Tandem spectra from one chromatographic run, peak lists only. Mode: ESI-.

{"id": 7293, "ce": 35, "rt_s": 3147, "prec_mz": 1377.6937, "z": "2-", "Mz": [596.6718, 751.2570, 850.4156, 984.3944, 1036.4099, 1055.6821, 1156.5978, 1209.1252, 1220.2271, 1226.0295, 1249.8496, 1316.5568, 1334.2684, 1356.2239, 1361.3125, 1729.2782, 1937.4812, 1981.3757], "y": [8, 6, 6, 7, 6, 4, 4, 11, 22, 8, 3, 6, 8, 100, 13, 11, 8, 3]}

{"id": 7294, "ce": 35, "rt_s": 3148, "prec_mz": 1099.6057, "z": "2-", "Mz": [1055.5750, 1077.5735], "y": [40, 100]}

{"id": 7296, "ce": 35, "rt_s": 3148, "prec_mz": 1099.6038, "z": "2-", "Mz": [1055.8551, 1077.7773], "y": [35, 100]}

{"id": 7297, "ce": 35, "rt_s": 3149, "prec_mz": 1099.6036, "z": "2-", "Mz": [1055.5878, 1077.5613], "y": [41, 100]}

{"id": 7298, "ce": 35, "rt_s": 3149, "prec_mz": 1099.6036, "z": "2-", "Mz": [1055.6128, 1056.2184, 1077.9302], "y": [11, 18, 100]}

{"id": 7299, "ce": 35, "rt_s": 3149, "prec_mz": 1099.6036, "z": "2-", "Mz": [1056.1082, 1056.7195, 1078.4684], "y": [11, 22, 100]}

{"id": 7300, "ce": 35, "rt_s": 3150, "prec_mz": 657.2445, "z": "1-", "Mz": [266.1281, 328.1269], "y": [4, 100]}

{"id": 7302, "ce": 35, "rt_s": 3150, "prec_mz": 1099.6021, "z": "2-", "Mz": [1055.8367, 1077.7896], "y": [36, 100]}

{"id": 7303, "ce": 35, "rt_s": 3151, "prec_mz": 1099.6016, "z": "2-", "Mz": [1055.5979, 1077.5322], "y": [43, 100]}

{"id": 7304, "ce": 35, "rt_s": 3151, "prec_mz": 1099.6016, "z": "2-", "Mz": [1055.9500, 1056.7791, 1077.5251, 1078.1516], "y": [48, 6, 62, 100]}

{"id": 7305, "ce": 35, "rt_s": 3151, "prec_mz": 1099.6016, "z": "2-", "Mz": [1056.4446, 1078.2908], "y": [30, 100]}

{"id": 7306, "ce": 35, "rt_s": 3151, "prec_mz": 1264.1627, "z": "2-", "Mz": [549.3307, 766.4502, 858.7502, 937.6068, 1072.3818, 1167.6376, 1242.1156, 1246.6935, 1432.0477, 1808.1178, 1892.8175, 1972.8235, 1988.2462, 1999.4993], "y": [35, 28, 4, 19, 41, 9, 100, 12, 10, 10, 20, 19, 6, 5]}

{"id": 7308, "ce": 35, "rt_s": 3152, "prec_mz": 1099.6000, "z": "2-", "Mz": [1055.6245, 1056.3269, 1077.9226], "y": [11, 20, 100]}

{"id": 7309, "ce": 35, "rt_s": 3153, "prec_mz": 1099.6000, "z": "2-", "Mz": [1056.4183, 1078.3738], "y": [31, 100]}

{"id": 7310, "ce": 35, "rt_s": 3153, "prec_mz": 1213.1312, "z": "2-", "Mz": [752.5167, 849.5232, 850.5902, 942.2476, 977.5758, 995.5576, 997.9331, 1006.7795, 1015.8793, 1017.8090, 1091.3689, 1092.5286, 1128.1968, 1139.9636, 1148.9358, 1191.1355, 1192.3893, 1195.5258, 1196.2316, 1413.7477, 1429.8423, 1430.7655, 1431.8047, 1541.6427, 1558.7358, 1559.7386, 1576.6322, 1577.8337], "y": [11, 48, 10, 19, 9, 15, 20, 100, 9, 8, 17, 5, 10, 26, 88, 8, 23, 21, 10, 10, 12, 29, 13, 6, 55, 36, 7, 6]}

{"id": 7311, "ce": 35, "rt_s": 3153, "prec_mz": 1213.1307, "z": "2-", "Mz": [752.5698, 849.4958, 942.1738, 977.4812, 995.7128, 997.5587, 998.1604, 1006.6223, 1017.6798, 1091.2156, 1092.5250, 1128.0286, 1139.8523, 1148.7260, 1182.2932, 1183.5022, 1190.2260, 1192.1287, 1195.4484, 1333.7310, 1413.7697, 1429.7683, 1430.7482, 1541.6039, 1558.7252, 1559.9452, 1576.9406, 1656.8102], "y": [14, 58, 20, 10, 17, 15, 16, 100, 9, 12, 6, 11, 28, 89, 8, 7, 6, 19, 29, 12, 14, 12, 31, 8, 69, 6, 13, 6]}

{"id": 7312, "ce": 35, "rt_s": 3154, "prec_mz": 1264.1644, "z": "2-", "Mz": [365.5285, 461.0872, 766.6762, 808.5399, 892.4313, 1146.7406, 1153.6106, 1220.6710, 1226.6239, 1243.5052, 1246.3339, 1250.3838, 1897.6404, 1949.7667, 1962.8073, 1967.3356, 1978.1544, 1982.3077, 1990.2797, 1999.0372], "y": [35, 38, 17, 14, 20, 15, 12, 22, 24, 76, 8, 62, 7, 33, 21, 12, 53, 100, 7, 11]}

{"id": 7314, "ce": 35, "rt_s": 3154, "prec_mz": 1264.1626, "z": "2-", "Mz": [364.3129, 642.2977, 676.3788, 833.5582, 857.5383, 928.6427, 986.9351, 1002.4813, 1140.5217, 1147.0594, 1150.9688, 1167.6007, 1213.5969, 1242.7231, 1246.4449, 1929.7521, 1978.2146, 1983.0179, 1984.2889], "y": [17, 8, 28, 30, 19, 9, 24, 29, 12, 15, 38, 22, 7, 96, 100, 12, 12, 25, 8]}

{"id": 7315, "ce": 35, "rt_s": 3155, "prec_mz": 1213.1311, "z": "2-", "Mz": [752.4943, 849.4828, 850.5568, 942.2979, 977.4249, 985.5345, 995.5521, 997.9606, 1006.7744, 1091.2393, 1092.5625, 1128.2529, 1139.9580, 1146.8862, 1148.9287, 1190.8533, 1192.3545, 1195.5608, 1196.1942, 1333.4980, 1413.6974, 1429.8624, 1430.7594, 1431.6951, 1541.6071, 1558.7000, 1559.6927, 1576.7662], "y": [11, 42, 10, 21, 5, 5, 14, 21, 100, 8, 7, 9, 25, 6, 87, 7, 19, 19, 15, 7, 10, 11, 22, 11, 7, 39, 33, 9]}

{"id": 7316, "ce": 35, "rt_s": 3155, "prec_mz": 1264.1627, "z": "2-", "Mz": [722.7508, 728.3198, 741.2773, 868.6083, 884.3538, 902.5422, 920.8480, 1006.5828, 1034.5996, 1054.4958, 1106.6938, 1147.3374, 1167.5911, 1242.8228, 1246.5663, 1247.7781, 1453.7844, 1874.7190, 1910.4503, 1940.1599], "y": [46, 26, 48, 37, 55, 70, 20, 100, 34, 10, 47, 14, 27, 46, 61, 38, 25, 56, 31, 75]}

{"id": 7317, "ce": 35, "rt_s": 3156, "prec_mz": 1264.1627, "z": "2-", "Mz": [696.6205, 766.0884, 808.5080, 861.4436, 878.6526, 912.5934, 936.5768, 1009.5400, 1027.8687, 1072.1768, 1114.5342, 1166.7865, 1227.4420, 1245.8436, 1246.7166, 1247.8181, 1746.3688, 1779.6268, 1885.8380, 1917.3693, 1926.6541, 1972.4280, 1994.2806, 1998.7253], "y": [22, 19, 51, 100, 70, 27, 65, 29, 28, 66, 29, 22, 72, 13, 72, 30, 20, 15, 25, 15, 65, 15, 81, 73]}

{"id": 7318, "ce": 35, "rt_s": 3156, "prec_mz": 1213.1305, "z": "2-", "Mz": [752.4647, 849.5112, 942.0096, 995.6749, 997.8740, 1006.5933, 1015.5629, 1091.0420, 1092.6743, 1139.9126, 1146.5820, 1148.6967, 1168.1248, 1183.0917, 1190.4146, 1192.0964, 1192.8744, 1195.5662, 1333.8549, 1413.6777, 1429.7775, 1430.7975, 1447.6915, 1540.6808, 1541.8608, 1558.7877, 1576.5997, 1656.9219], "y": [9, 46, 21, 14, 15, 100, 7, 10, 5, 30, 8, 64, 11, 5, 33, 25, 5, 30, 10, 8, 12, 22, 5, 10, 5, 73, 10, 6]}

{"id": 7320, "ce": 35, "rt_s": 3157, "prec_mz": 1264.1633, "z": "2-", "Mz": [656.8136, 703.4069, 786.7705, 807.7960, 937.0840, 938.7864, 1068.0602, 1073.6781, 1093.7678, 1110.0544, 1167.7167, 1220.8101, 1247.4453, 1249.0699, 1937.3591], "y": [48, 51, 45, 29, 26, 40, 29, 100, 40, 19, 48, 56, 75, 24, 43]}

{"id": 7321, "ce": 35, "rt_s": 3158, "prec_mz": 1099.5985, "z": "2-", "Mz": [1056.5356, 1057.1531, 1057.7753, 1079.0967], "y": [4, 23, 3, 100]}

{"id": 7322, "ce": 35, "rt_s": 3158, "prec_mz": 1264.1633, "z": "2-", "Mz": [549.6936, 558.1395, 684.8456, 719.1914, 895.4854, 901.4863, 1084.2820, 1157.0542, 1166.8242, 1203.0325, 1233.8573, 1245.9580, 1678.5613, 1902.1053, 1944.7025, 1971.3895, 1997.0334], "y": [11, 38, 40, 61, 25, 42, 13, 18, 100, 20, 39, 19, 85, 10, 36, 29, 39]}

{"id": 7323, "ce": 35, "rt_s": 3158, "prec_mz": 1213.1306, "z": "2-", "Mz": [752.4835, 849.4723, 942.1908, 977.5105, 995.5616, 997.8844, 1006.5022, 1007.1055, 1015.7305, 1017.7830, 1091.3907, 1139.5750, 1140.3140, 1148.8057, 1168.9584, 1182.4060, 1183.4502, 1190.8970, 1192.4453, 1195.9032, 1333.7091, 1413.7136, 1429.7694, 1430.7279, 1431.7372, 1558.6747, 1559.7010, 1576.7795], "y": [11, 53, 22, 10, 16, 19, 75, 46, 9, 7, 10, 11, 23, 100, 8, 9, 7, 26, 23, 39, 11, 8, 9, 22, 12, 61, 33, 12]}

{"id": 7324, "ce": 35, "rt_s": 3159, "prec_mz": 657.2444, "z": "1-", "Mz": [266.3281, 328.1826], "y": [3, 100]}

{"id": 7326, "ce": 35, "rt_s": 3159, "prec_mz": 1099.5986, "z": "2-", "Mz": [1056.5962, 1057.2635, 1079.1262], "y": [3, 32, 100]}

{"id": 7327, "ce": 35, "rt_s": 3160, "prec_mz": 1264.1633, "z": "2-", "Mz": [455.1128, 530.3561, 867.4064, 926.6465, 928.3003, 962.6368, 1011.9502, 1117.6295, 1148.3684, 1168.5651, 1215.4341, 1246.4612, 1247.8093, 1249.1243, 1661.0725, 1965.7864, 1970.0883], "y": [47, 20, 42, 16, 59, 72, 14, 78, 13, 36, 43, 100, 39, 65, 30, 30, 10]}

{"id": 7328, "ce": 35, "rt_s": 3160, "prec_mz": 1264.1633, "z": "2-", "Mz": [618.3934, 715.4893, 741.4193, 789.0789, 805.1891, 919.9796, 957.5459, 1012.5481, 1054.5029, 1165.9994, 1166.7317, 1201.7112, 1219.3075, 1219.9150, 1229.6205, 1242.6396, 1245.4031, 1246.5913, 1868.3367, 1900.0520, 1904.7882, 1980.6365, 1997.4088], "y": [29, 29, 69, 7, 41, 22, 24, 55, 11, 6, 33, 21, 25, 100, 28, 38, 8, 29, 14, 23, 6, 11, 11]}

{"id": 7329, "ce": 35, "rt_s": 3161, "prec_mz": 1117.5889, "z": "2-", "Mz": [596.7721, 649.0179, 654.5577, 778.6147, 961.2092, 1064.7371, 1073.5586, 1082.8829, 1096.1338, 1449.6337, 1515.4720, 1903.5133, 1905.5092, 1923.4558, 1968.9613, 1982.2194], "y": [37, 44, 15, 40, 10, 14, 17, 21, 16, 37, 100, 14, 31, 17, 14, 18]}

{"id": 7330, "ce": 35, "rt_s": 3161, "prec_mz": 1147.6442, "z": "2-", "Mz": [1103.6636, 1104.2917, 1125.8053], "y": [30, 22, 100]}

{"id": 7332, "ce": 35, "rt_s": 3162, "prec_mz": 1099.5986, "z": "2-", "Mz": [1057.1732, 1079.1284], "y": [36, 100]}

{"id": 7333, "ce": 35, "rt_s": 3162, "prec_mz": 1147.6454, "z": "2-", "Mz": [1103.9248, 1125.5992, 1126.2346], "y": [65, 100, 37]}

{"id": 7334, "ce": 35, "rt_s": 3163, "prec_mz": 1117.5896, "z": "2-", "Mz": [491.4740, 660.6375, 669.4072, 680.5919, 728.4421, 785.4641, 795.7109, 796.3282, 865.4729, 899.5282, 944.5876, 1055.3038, 1077.8414, 1085.9846, 1095.7250, 1101.0125, 1698.6227, 1907.2740, 1919.8103, 1937.9447, 1987.9816], "y": [31, 75, 22, 65, 36, 100, 12, 34, 14, 17, 15, 11, 80, 80, 45, 63, 25, 11, 24, 23, 19]}

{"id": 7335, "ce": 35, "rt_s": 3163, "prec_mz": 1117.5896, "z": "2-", "Mz": [483.4968, 597.4746, 815.1669, 899.5992, 924.4656, 954.5892, 986.6351, 995.3080, 1083.3407, 1096.5140, 1859.1112, 1951.9158, 1959.5789, 1961.4078, 1965.2375, 1975.2689, 1982.1555], "y": [34, 19, 15, 15, 46, 20, 100, 14, 13, 75, 16, 17, 15, 15, 21, 38, 12]}

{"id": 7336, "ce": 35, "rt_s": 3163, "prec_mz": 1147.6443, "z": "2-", "Mz": [1103.6503, 1125.5802], "y": [58, 100]}

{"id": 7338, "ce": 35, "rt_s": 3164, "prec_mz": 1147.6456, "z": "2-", "Mz": [1103.8757, 1125.7678], "y": [47, 100]}

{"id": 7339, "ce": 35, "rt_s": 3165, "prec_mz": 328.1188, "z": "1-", "Mz": [146.9420, 161.9779, 162.9496, 164.0542, 176.0062, 180.0858, 192.0144, 222.1144, 266.1215, 284.1195, 310.0489], "y": [7, 22, 7, 10, 20, 18, 7, 2, 100, 20, 2]}

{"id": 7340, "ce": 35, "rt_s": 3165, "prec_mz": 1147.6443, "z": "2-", "Mz": [661.5579, 1103.7156, 1116.4788, 1125.5918], "y": [3, 53, 5, 100]}

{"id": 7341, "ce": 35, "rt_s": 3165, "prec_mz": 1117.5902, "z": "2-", "Mz": [717.4629, 840.4128, 930.7063, 979.5322, 1025.4891, 1048.5244, 1069.5835, 1095.4678, 1127.2993, 1210.0242, 1432.6017, 1864.2708, 1923.2366, 1942.0646, 1972.2616], "y": [4, 4, 12, 3, 9, 5, 3, 11, 3, 4, 3, 5, 100, 4, 3]}

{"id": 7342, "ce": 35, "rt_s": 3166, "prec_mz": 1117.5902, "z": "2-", "Mz": [605.9967, 781.0070, 1010.4451, 1087.6422, 1096.4763, 1859.7343, 1957.1565, 1973.3912, 1975.7228, 1976.3854, 1990.7411, 1993.0291], "y": [3, 9, 4, 4, 26, 2, 2, 3, 3, 3, 100, 6]}

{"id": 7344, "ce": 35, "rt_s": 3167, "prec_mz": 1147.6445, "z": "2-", "Mz": [661.7225, 1103.5883, 1125.6169], "y": [3, 48, 100]}

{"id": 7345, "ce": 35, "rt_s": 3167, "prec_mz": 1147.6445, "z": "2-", "Mz": [1103.9814, 1104.6949, 1125.9194], "y": [41, 3, 100]}

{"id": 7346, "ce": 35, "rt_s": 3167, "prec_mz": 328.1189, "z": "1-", "Mz": [147.0334, 162.0481, 163.0147, 163.9645, 176.0860, 180.0757, 192.1378, 222.0981, 266.2113, 284.2318, 310.1633], "y": [6, 18, 6, 8, 13, 19, 15, 4, 100, 20, 5]}

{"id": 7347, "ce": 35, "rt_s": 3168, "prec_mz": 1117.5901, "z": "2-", "Mz": [1000.2288, 1008.3516, 1012.7036, 1030.3684, 1053.6570, 1074.2019, 1522.2841, 1804.8253, 1837.8240, 1905.4690, 1930.8680, 1940.2911], "y": [35, 17, 25, 100, 39, 72, 16, 12, 35, 17, 8, 24]}

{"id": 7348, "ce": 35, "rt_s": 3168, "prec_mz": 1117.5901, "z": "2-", "Mz": [489.2922, 797.4877, 833.8496, 911.1846, 971.9351, 1001.5381, 1011.0361, 1095.1545, 1100.0366, 1529.5863, 1530.2161, 1649.9998, 1899.0691, 1902.4352, 1932.6466, 1950.9382, 1964.7362, 1994.5382], "y": [26, 24, 13, 100, 25, 18, 43, 78, 16, 31, 50, 58, 22, 10, 8, 15, 19, 36]}

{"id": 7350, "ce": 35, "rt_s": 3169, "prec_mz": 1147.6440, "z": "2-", "Mz": [1103.9460, 1125.8762], "y": [46, 100]}

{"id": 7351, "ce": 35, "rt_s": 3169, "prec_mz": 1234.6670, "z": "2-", "Mz": [1190.7905, 1212.7552], "y": [47, 100]}

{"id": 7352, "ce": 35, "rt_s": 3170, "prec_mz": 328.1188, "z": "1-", "Mz": [147.1000, 161.9930, 163.0388, 164.0441, 176.0097, 179.9997, 192.0148, 222.0710, 266.1364, 284.1792, 310.1821], "y": [5, 12, 5, 5, 9, 18, 24, 5, 100, 13, 5]}

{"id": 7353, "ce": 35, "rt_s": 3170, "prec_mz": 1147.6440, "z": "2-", "Mz": [1104.3475, 1125.6877, 1126.2943], "y": [46, 3, 100]}

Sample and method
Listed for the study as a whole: food metagenome, blank sample
Instrument: LTQ-FT (Thermo Fisher Scientific)
Sample: organism: food metagenome; food: Cheese (Parmesan)
Data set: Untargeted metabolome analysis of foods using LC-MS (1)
